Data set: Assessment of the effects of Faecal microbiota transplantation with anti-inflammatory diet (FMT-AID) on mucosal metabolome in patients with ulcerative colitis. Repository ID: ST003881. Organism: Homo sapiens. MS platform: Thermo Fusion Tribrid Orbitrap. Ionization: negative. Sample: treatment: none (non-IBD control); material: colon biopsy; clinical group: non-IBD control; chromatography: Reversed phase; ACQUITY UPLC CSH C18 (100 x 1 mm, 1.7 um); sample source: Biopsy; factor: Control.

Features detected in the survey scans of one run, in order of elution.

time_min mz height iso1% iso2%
9.36 287.6119 1.6e4 - -
9.39 309.1706 1.3e5 - -
9.39 173.1182 1.1e5 - -
9.39 658.1728 6.7e4 41 -
9.39 233.1184 5.8e4 - -
9.39 416.2291 5.7e4 - -
9.39 682.1500 5.3e4 - -
9.39 632.1732 4.7e4 - -
9.39 481.1757 4.4e4 - -
9.39 728.1561 4.2e4 - -
9.39 293.1797 3.3e4 - -
9.39 73.3519 3.2e4 - -
9.39 367.1586 2.8e4 - -
9.39 650.1395 1.9e4 - -
9.39 68.9955 9.9e3 - -
9.42 421.2212 7.9e4 21 -
9.42 389.2101 5.4e4 - -
9.42 335.2230 4.9e4 - -
9.42 195.1027 2.6e4 - -
9.42 467.2396 2.2e4 - -
9.42 307.1550 1.7e4 - -
9.45 355.2490 4.4e4 - -
9.45 241.1446 4.0e4 - -
9.45 223.1340 3.7e4 - -
9.45 229.0452 2.9e4 - -
9.45 185.1183 2.7e4 - -
9.45 267.1604 2.2e4 - -
9.45 486.2282 1.3e4 - -
9.48 394.2965 9.8e4 - -
9.48 227.0481 9.7e4 - -
9.48 464.2767 8.4e4 25 -
9.48 785.4745 8.3e4 50 32
9.48 191.1077 7.3e4 - -
9.48 105.0623 2.7e4 - -
9.48 353.1964 2.4e4 - -
9.48 451.2452 2.2e4 - -
9.48 239.0598 2.1e4 - -
9.51 256.1920 7.0e4 - -
9.51 686.4215 5.2e4 46 -
9.51 420.2294 2.9e4 - -
9.51 509.2996 2.4e4 - -
9.51 640.4004 2.1e4 - -
9.51 672.4056 1.9e4 - -
9.54 492.1808 1.2e5 23 -
9.54 700.4371 7.2e4 37 -
9.54 331.1917 6.9e4 21 -
9.54 315.1815 4.2e4 - -
9.54 714.4527 3.3e4 45 -
9.54 172.9579 3.3e4 - -
9.54 504.2021 3.2e4 - -
9.54 311.1861 3.1e4 - -
9.54 211.1340 2.2e4 - -
9.54 132.9483 1.4e4 - -
9.54 163.0763 9.5e3 - -
9.57 227.1289 8.1e4 - -
9.57 255.0795 4.1e4 - -
9.57 91.0131 3.2e4 - -
9.57 218.9635 2.4e4 - -
9.57 130.9287 1.5e4 - -
9.57 372.9017 1.2e4 - -
9.57 571.3707 1.1e4 - -
9.60 221.1547 9.4e4 - -
9.60 377.1583 7.0e4 - -
9.60 210.0772 6.7e4 - -
9.60 329.1526 6.5e4 - -
9.60 397.2596 6.0e4 28 -
9.60 355.1763 5.6e4 - -
9.60 195.1390 3.8e4 - -
9.60 337.1659 3.1e4 - -
9.60 447.1662 2.8e4 - -
9.60 117.9248 1.1e4 - -
9.63 462.2992 1.1e5 29 -
9.63 346.2964 6.2e4 - -
9.63 377.2335 5.8e4 - -
9.63 287.1865 1.8e4 - -
9.63 506.3252 1.8e4 - -
9.63 339.1815 1.6e4 - -
9.63 704.3377 1.4e4 - -
9.63 397.2059 1.1e4 - -
9.63 148.9389 1.1e4 - -
9.63 255.2332 7.8e3 - -
9.66 636.3499 7.3e4 29 -
9.66 393.1719 6.1e4 22 -
9.66 169.1233 6.1e4 - -
9.66 369.1839 5.0e4 - -
9.66 464.3146 3.2e4 - -
9.66 558.3334 3.1e4 - -
9.66 325.2020 2.7e4 - -
9.66 507.2234 2.0e4 - -
9.66 365.1404 1.6e4 - -
9.66 353.1994 1.5e4 - -
9.66 537.3263 1.4e4 - -
9.66 325.1484 1.4e4 - -
9.66 112.9990 1.3e4 - -
9.66 528.2637 1.2e4 - -
9.66 380.1595 1.1e4 - -
9.66 830.5933 1.1e4 - -
9.66 135.0305 9.6e3 - -
9.69 215.1289 6.7e4 - -
9.69 307.1917 3.0e4 - -
9.69 411.2754 2.9e4 - -
9.69 403.2102 2.3e4 - -
9.69 325.1956 1.2e4 - -
9.69 297.1709 1.1e4 - -
9.69 120.0817 1.1e4 - -
9.72 393.2284 1.3e5 - -
9.72 227.1653 1.2e5 - -
9.72 255.1603 9.0e4 - -
9.72 458.2397 8.1e4 - -
9.72 425.3023 6.3e4 32 -
9.72 179.0713 4.1e4 - -
9.72 91.0016 2.4e4 - -
9.72 259.1916 2.3e4 - -
9.72 357.2648 2.0e4 - -
9.72 295.1555 1.8e4 - -
9.72 247.1705 1.7e4 - -
9.72 326.2339 1.6e4 - -
9.72 588.3310 1.2e4 - -
9.72 329.1970 1.1e4 - -
9.75 231.1603 1.3e5 - -
9.75 397.1869 9.2e4 - -
9.75 381.2647 6.1e4 - -
9.75 229.1810 2.6e4 - -
9.75 201.1132 1.2e4 - -
9.75 257.1397 1.0e4 - -
9.78 173.5389 6.3e4 - -
9.78 435.2856 1.6e4 - -
9.78 480.3281 1.2e4 - -
9.81 249.1497 1.3e5 - -
9.81 498.2458 1.3e5 24 -
9.81 535.2663 6.1e4 - -
9.81 213.1496 5.5e4 - -
9.81 271.2281 1.5e4 - -
9.81 225.1497 9.2e3 - -
9.84 287.2230 2.5e4 - -
9.84 351.1813 2.4e4 - -
9.84 303.2216 2.1e4 - -
9.84 212.9792 1.1e4 - -
9.86 267.1239 1.3e5 - -
9.86 311.1859 3.7e4 - -
9.86 532.2892 3.3e4 - -
9.86 359.2226 3.0e4 - -
9.86 249.1134 2.8e4 - -
9.86 451.2451 2.6e4 - -
9.86 417.2137 1.2e4 - -
9.86 155.0712 8.5e3 - -
9.89 241.1447 6.0e4 - -
9.89 451.1637 4.6e4 21 44
9.89 173.5377 4.4e4 - -
9.89 469.3648 4.2e4 - -
9.89 157.0869 2.3e4 - -
9.89 432.1611 2.3e4 - -
9.89 439.2078 2.0e4 - -
9.89 269.1761 2.0e4 - -
9.89 436.2833 1.9e4 - -
9.89 449.1639 1.7e4 - -
9.89 514.2847 1.7e4 - -
9.89 501.3913 1.5e4 - -
9.89 329.2397 1.5e4 - -
9.92 403.1583 1.3e5 18 -
9.92 371.2205 9.6e4 26 -
9.92 433.1911 6.9e4 24 -
9.92 471.2423 6.5e4 - -
9.92 488.3147 4.4e4 - -
9.92 490.1664 4.3e4 30 -
9.92 374.3277 4.0e4 - -
9.92 313.0787 3.3e4 - -
9.92 303.2230 2.6e4 - -
9.92 193.0999 1.9e4 - -
9.92 281.1759 1.7e4 - -
9.92 448.1561 1.6e4 - -
9.92 480.2891 1.5e4 - -
9.92 616.2849 1.5e4 - -
9.92 498.2897 1.2e4 - -
9.92 165.0192 1.1e4 - -
9.92 501.1787 1.1e4 - -
9.92 135.0303 1.0e4 - -
9.92 321.2113 8.8e3 - -
9.95 201.1496 6.3e4 - -
9.95 343.2126 2.8e4 - -
9.95 349.2384 2.7e4 - -
9.95 339.2096 2.2e4 - -
9.95 376.9853 2.1e4 - -
9.95 303.2917 1.5e4 - -
9.98 548.2972 1.2e5 27 -
9.98 311.2229 1.0e5 23 -
9.98 243.1967 6.8e4 - -
9.98 361.2384 6.3e4 27 -
9.98 334.0910 4.4e4 - -
9.98 300.2546 3.6e4 - -
9.98 580.2352 2.0e4 - -
9.98 325.1957 1.9e4 - -
9.98 422.1325 1.4e4 - -
9.98 265.1809 1.3e4 - -
9.98 100.9352 1.2e4 - -
9.98 315.2178 1.0e4 - -
10.01 330.7621 1.3e5 - -
10.01 215.1653 1.2e5 - -
10.01 444.3333 5.2e4 - -
10.01 326.7663 4.2e4 - -
